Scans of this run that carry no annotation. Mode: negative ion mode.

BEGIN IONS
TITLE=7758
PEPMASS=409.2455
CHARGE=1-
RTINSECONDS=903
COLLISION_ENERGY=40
59.0141 58
59.9078 4
78.9594 14
79.9577 10
96.9604 100
122.9764 8
152.9959 12
302.2785 8
302.3130 8
332.7753 5
349.2243 10
END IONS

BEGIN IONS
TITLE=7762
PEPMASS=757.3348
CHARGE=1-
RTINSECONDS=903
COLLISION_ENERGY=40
61.5263 10
63.2975 9
110.1537 12
115.9210 100
130.9448 43
240.3917 10
350.6368 11
END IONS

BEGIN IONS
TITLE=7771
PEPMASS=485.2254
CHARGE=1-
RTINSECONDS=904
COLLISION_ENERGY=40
115.9209 38
130.9443 18
208.9778 86
224.9717 31
241.0037 100
363.1503 33
395.1761 77
485.2277 41
END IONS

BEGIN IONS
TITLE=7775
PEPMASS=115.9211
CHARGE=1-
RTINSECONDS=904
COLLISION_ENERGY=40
99.9261 39
100.9262 1
115.9210 100
END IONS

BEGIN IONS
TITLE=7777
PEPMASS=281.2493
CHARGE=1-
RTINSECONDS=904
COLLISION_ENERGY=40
281.1708 1
281.2494 100
281.3053 1
281.3217 1
281.3498 1
END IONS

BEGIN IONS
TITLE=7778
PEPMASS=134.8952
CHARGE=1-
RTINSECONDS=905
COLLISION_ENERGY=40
51.9773 1
59.0241 1
93.0350 1
99.9262 5
117.9197 1
120.9774 1
128.9385 1
134.8951 100
END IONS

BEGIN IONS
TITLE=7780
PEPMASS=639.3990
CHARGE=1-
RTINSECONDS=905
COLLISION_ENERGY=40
77.0535 3
78.9590 4
108.9177 3
125.9745 2
143.8521 3
224.9703 5
289.8619 3
301.0750 3
363.1503 34
381.1559 4
395.1757 100
486.1880 3
521.0256 3
639.3938 29
END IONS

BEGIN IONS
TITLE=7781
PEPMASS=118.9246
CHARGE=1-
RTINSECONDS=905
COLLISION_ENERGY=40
92.0253 1
99.9259 3
101.9243 6
118.9247 100
END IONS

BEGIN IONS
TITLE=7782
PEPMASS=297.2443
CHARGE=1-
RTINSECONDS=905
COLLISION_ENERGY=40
251.2398 26
297.2451 100
END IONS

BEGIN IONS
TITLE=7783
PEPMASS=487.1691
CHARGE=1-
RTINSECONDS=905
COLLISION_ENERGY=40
130.0176 13
172.9692 10
235.2343 10
242.9448 14
302.2924 38
455.1399 13
487.1703 100
END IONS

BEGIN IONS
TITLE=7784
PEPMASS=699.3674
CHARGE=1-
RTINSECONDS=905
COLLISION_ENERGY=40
81.0742 13
165.9618 13
395.1757 29
455.1407 19
699.3665 100
END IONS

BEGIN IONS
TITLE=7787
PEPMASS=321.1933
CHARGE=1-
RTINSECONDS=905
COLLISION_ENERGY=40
74.9911 4
76.9704 46
94.9809 12
136.9734 3
150.9894 9
152.9688 4
176.2105 3
280.1225 4
287.1509 6
302.2844 8
303.1826 41
305.1610 4
321.1927 100
END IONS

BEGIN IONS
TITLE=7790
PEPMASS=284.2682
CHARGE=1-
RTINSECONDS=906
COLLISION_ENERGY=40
59.0661 3
90.2903 4
101.1460 4
113.5674 3
199.8522 5
284.2683 100
END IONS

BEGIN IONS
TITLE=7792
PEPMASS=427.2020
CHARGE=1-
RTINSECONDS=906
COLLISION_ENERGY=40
152.0308 6
168.9635 54
182.9791 100
190.1520 8
302.2842 14
310.8529 7
363.1512 11
395.1761 21
406.3298 6
411.1730 7
427.2022 21
END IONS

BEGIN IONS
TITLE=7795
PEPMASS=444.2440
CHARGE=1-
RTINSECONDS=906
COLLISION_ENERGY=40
58.9113 7
60.0630 8
79.9186 7
82.0061 7
110.9825 7
116.9291 7
129.0145 7
302.2971 7
353.7874 7
444.2440 100
END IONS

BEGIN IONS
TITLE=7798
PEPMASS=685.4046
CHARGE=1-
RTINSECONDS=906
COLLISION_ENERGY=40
58.9697 3
133.0098 3
204.2354 3
210.9572 5
270.9249 4
302.2817 4
363.1498 35
365.1284 10
381.1602 100
423.1147 8
441.1261 6
459.1358 5
625.2749 4
625.3833 58
657.7440 4
END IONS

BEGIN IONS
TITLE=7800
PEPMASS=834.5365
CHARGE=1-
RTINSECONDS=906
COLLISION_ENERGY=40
59.0141 7
78.9593 65
96.9702 8
110.1484 4
150.8325 3
152.9962 45
163.9607 3
225.0939 4
283.2664 100
302.2761 4
302.3091 4
327.2338 33
419.2589 51
437.2675 14
463.2258 8
496.4576 4
747.4980 36
END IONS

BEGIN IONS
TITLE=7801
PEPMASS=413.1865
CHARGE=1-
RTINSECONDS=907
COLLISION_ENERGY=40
69.0535 2
76.9840 2
149.1434 2
154.9477 24
168.9635 100
186.9745 6
302.3034 3
355.0758 2
363.1471 3
381.1599 4
395.1704 3
413.1866 9
END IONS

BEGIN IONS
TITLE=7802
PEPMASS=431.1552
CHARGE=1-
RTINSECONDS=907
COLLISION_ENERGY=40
59.0140 8
78.9591 10
80.9693 10
99.9258 9
116.9289 100
117.9293 10
128.9894 10
134.0532 8
142.9253 78
150.9719 8
159.9388 11
160.9361 96
302.2874 16
309.8914 12
343.1405 20
387.1475 31
431.1506 40
END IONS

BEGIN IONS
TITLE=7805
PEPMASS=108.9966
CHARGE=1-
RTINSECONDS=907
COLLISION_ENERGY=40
60.9753 8
67.0485 4
76.9703 100
83.8923 4
90.9858 7
94.9812 25
105.9814 4
108.9966 29
END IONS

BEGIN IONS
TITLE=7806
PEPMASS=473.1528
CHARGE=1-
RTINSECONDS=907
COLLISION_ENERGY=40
133.9603 9
146.0071 8
163.8276 8
201.8065 9
228.9310 25
228.9847 15
383.1590 13
388.6720 8
423.1148 19
441.1289 8
455.1408 11
473.1523 100
END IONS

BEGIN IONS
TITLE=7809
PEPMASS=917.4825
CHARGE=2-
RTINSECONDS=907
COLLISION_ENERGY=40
126.0565 6
138.0562 3
142.0517 5
150.0565 2
154.0514 5
168.0674 2
170.0464 2
229.3643 1
290.0889 35
291.0918 3
302.2772 2
308.2971 2
581.1910 2
888.6472 2
895.4842 2
896.4777 1
917.4818 100
1253.7611 2
1254.7855 2
1544.8759 18
1545.8658 17
1546.8615 6
END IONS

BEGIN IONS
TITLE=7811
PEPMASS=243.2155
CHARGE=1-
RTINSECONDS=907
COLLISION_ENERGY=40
89.0428 2
140.9302 1
141.9290 8
142.9254 17
227.1841 11
243.2155 100
END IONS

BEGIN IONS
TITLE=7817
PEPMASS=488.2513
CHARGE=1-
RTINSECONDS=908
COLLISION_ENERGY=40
73.0391 11
130.0172 39
131.0139 43
168.1662 13
219.8701 11
356.2308 22
357.2285 30
414.3253 13
424.1146 13
428.7450 13
444.2411 25
470.2385 21
488.2489 100
END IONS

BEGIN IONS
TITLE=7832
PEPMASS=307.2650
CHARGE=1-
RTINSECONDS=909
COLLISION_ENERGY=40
307.1558 1
307.2648 100
307.3325 1
307.3499 2
END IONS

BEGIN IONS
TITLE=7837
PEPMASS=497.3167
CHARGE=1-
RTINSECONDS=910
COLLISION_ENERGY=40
79.9575 8
96.9604 55
417.4299 6
421.6962 7
497.3170 100
END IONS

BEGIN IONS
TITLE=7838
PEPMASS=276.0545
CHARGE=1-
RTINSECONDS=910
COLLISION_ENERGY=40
130.0176 97
131.0140 100
144.0330 62
145.0297 29
202.0942 30
232.0473 39
276.0541 64
END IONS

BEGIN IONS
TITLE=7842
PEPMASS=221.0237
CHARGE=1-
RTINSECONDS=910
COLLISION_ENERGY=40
87.0067 4
89.0023 12
89.0403 2
101.1398 2
131.1397 2
221.0239 100
END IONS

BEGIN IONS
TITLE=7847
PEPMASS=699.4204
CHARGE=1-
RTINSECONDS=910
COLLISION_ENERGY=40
196.2427 42
223.0727 39
281.2470 57
302.2950 76
395.1744 79
447.1926 43
455.1395 100
END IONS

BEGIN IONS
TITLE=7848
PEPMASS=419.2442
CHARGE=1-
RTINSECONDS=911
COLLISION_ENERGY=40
59.0139 37
120.8347 32
124.9006 34
175.0218 100
225.2516 30
283.2656 46
302.2946 39
333.1985 34
END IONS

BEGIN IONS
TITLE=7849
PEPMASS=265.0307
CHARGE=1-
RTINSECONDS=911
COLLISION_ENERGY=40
96.9604 12
97.8974 7
131.0138 14
132.0129 9
133.0097 100
134.0108 10
164.9243 8
221.0243 25
247.0213 11
249.0938 9
265.0323 27
END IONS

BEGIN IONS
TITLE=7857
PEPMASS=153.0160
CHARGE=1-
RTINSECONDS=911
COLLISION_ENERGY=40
72.9243 3
78.9593 8
100.1217 3
120.8974 4
133.0097 100
134.0091 5
153.0160 18
END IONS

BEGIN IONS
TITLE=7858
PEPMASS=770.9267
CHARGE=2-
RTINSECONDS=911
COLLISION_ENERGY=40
152.9970 26
164.2668 24
279.2336 37
281.2519 42
283.2651 31
290.0897 34
302.2989 100
438.1458 36
626.7656 30
697.4247 28
736.6168 28
835.2831 62
839.0133 29
1142.1206 31
END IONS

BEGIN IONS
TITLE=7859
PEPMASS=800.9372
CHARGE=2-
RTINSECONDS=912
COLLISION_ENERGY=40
133.2104 59
152.9967 100
206.0049 58
302.2993 73
377.7935 64
END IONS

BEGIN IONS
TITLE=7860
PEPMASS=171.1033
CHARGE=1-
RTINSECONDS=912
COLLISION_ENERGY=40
127.1131 14
171.1031 100
END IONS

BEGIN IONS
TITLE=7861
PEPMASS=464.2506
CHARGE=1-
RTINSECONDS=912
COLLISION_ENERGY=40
60.9080 36
78.9593 100
134.0901 37
220.0273 39
446.2406 66
END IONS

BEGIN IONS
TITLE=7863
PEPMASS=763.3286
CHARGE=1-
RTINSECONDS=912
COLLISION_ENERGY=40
192.8331 11
274.8821 100
302.2908 26
501.0925 55
519.1014 30
573.0443 12
END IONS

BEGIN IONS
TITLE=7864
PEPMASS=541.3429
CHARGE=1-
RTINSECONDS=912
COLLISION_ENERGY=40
79.9573 14
96.9602 48
97.0037 8
302.2900 11
475.0386 8
541.3418 100
END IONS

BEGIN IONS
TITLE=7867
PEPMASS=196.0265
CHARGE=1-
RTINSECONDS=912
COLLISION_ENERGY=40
59.0142 27
69.0638 27
132.0139 100
133.0101 77
176.0208 56
END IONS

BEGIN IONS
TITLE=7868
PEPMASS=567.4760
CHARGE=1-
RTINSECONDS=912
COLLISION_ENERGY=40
59.0139 100
74.9355 22
78.9591 40
145.1498 26
152.9962 52
226.1819 57
282.0133 26
END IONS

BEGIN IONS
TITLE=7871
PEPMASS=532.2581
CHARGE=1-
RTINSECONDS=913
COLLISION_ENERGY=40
50.1441 34
67.8335 34
74.6944 36
80.5770 33
114.1847 38
143.2015 45
147.7847 47
170.5782 41
215.4830 52
302.3067 100
514.2486 44
END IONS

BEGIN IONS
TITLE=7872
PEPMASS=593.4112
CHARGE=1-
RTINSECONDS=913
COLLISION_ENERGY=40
129.0555 100
312.3567 86
343.6907 84
366.9459 81
586.0599 84
END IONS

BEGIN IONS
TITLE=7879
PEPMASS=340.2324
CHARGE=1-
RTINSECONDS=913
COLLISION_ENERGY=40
51.6782 27
55.9403 26
56.2206 27
56.2400 28
58.5047 29
67.2294 28
122.6140 30
160.2572 40
183.9904 33
195.5676 28
198.6037 30
244.3331 28
255.2171 100
END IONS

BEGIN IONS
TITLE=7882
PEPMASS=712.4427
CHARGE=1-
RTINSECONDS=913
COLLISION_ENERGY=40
59.0138 54
115.0401 94
199.8020 43
302.2902 100
564.7079 44
END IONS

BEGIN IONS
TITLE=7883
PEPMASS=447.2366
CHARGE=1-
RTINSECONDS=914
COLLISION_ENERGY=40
55.5424 9
91.6831 8
108.2665 8
114.1882 10
278.5885 11
447.2387 100
END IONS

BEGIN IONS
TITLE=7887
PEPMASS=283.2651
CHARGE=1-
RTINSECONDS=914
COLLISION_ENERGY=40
283.1870 1
283.2650 100
283.3218 1
283.3388 1
END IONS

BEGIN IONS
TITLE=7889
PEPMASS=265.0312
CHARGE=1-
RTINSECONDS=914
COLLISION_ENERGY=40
59.0141 17
78.8695 8
96.9599 19
103.8587 7
131.0144 13
132.0136 9
133.0095 100
197.1073 8
221.0242 31
225.0856 8
265.0309 25
END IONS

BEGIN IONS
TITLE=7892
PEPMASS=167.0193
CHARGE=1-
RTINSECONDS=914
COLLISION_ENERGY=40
50.1495 19
63.7208 18
134.9935 24
147.0254 100
END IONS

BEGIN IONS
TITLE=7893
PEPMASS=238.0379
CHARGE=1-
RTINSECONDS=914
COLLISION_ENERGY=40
59.0141 100
60.0173 13
75.6732 13
82.8343 13
164.6497 11
END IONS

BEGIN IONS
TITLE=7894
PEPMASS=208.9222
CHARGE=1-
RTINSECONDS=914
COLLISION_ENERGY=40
59.0140 22
80.9754 13
178.9116 100
208.9223 23
END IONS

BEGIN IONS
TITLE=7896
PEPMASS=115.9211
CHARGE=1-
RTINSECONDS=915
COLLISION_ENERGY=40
99.9261 39
100.9262 1
115.9210 100
END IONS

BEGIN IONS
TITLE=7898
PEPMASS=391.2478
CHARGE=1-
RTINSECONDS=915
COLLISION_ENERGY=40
52.0120 6
134.9946 8
149.0099 100
167.0204 21
221.2807 6
223.1050 7
287.1505 7
293.1898 7
303.1841 54
361.2063 10
379.2157 21
END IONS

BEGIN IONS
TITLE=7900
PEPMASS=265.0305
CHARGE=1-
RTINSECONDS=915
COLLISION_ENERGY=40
59.0141 9
96.9605 15
131.0147 17
133.0097 100
221.0236 24
249.0960 10
265.0309 28
END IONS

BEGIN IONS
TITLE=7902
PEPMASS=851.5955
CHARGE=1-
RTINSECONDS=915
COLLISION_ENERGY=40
113.0143 16
180.1709 15
302.3053 37
363.1473 21
437.1712 21
607.3729 100
END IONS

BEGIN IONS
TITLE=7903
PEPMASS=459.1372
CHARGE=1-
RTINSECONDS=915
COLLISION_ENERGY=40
63.9354 10
110.0347 10
160.8539 10
214.9150 20
258.8459 12
302.2996 53
308.8483 13
376.2056 13
459.1374 100
END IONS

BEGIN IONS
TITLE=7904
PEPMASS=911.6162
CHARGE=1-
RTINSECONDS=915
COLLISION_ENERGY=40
264.0932 28
293.2049 36
302.2828 100
577.4578 32
712.0692 31
746.6992 37
END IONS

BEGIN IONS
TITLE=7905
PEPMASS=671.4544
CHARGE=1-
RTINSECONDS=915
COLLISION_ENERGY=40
50.9543 38
50.9962 30
58.0504 35
129.9267 40
177.1218 39
230.1506 35
375.4131 32
381.1607 49
671.4491 100
END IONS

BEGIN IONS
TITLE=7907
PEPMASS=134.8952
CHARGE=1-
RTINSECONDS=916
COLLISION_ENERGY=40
91.9871 1
99.9261 5
120.9773 1
134.8951 100
END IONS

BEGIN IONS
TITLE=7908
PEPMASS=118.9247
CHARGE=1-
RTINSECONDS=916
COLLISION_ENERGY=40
99.9262 2
101.9245 3
102.9296 1
118.9246 100
END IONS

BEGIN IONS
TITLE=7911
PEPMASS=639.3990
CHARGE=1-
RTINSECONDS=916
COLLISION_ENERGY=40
137.8492 3
224.9724 3
244.0810 3
302.2884 5
363.1487 32
379.1448 5
395.1757 100
510.5474 3
607.3810 3
639.3970 28
END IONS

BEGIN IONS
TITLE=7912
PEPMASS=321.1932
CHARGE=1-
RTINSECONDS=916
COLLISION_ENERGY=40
56.0018 2
73.0449 3
73.9487 3
74.9910 5
76.9703 40
94.9809 9
150.9892 7
152.9686 3
287.1516 5
302.2860 5
303.1818 42
305.1609 6
321.1934 100
END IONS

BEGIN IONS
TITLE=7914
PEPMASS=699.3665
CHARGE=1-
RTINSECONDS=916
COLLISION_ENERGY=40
101.9444 12
159.0433 12
281.2500 15
302.2865 30
395.1752 19
448.8501 13
455.1394 33
639.3967 21
697.1894 14
699.3659 100
END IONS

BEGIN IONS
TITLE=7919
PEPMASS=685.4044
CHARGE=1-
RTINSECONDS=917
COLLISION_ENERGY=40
66.0086 2
70.0668 2
119.1538 3
129.9195 3
210.9565 4
226.1477 2
270.9253 5
302.2748 3
302.3076 3
363.1492 37
365.1294 9
381.1600 100
423.1190 5
441.1272 7
459.1379 4
625.3822 47
END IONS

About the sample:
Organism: Mus musculus
Mass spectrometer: Thermo Q Exactive HF hybrid Orbitrap
Genotype: Shank3b knockout
Material: anterior cingulate cortex
Sample: chromatography: Reversed phase; Thermo Hypersil GOLD aQ (100 x 2.1mm,1.9um); treatment: KO; sample source: Anterior Cingulate Cortex
Dataset: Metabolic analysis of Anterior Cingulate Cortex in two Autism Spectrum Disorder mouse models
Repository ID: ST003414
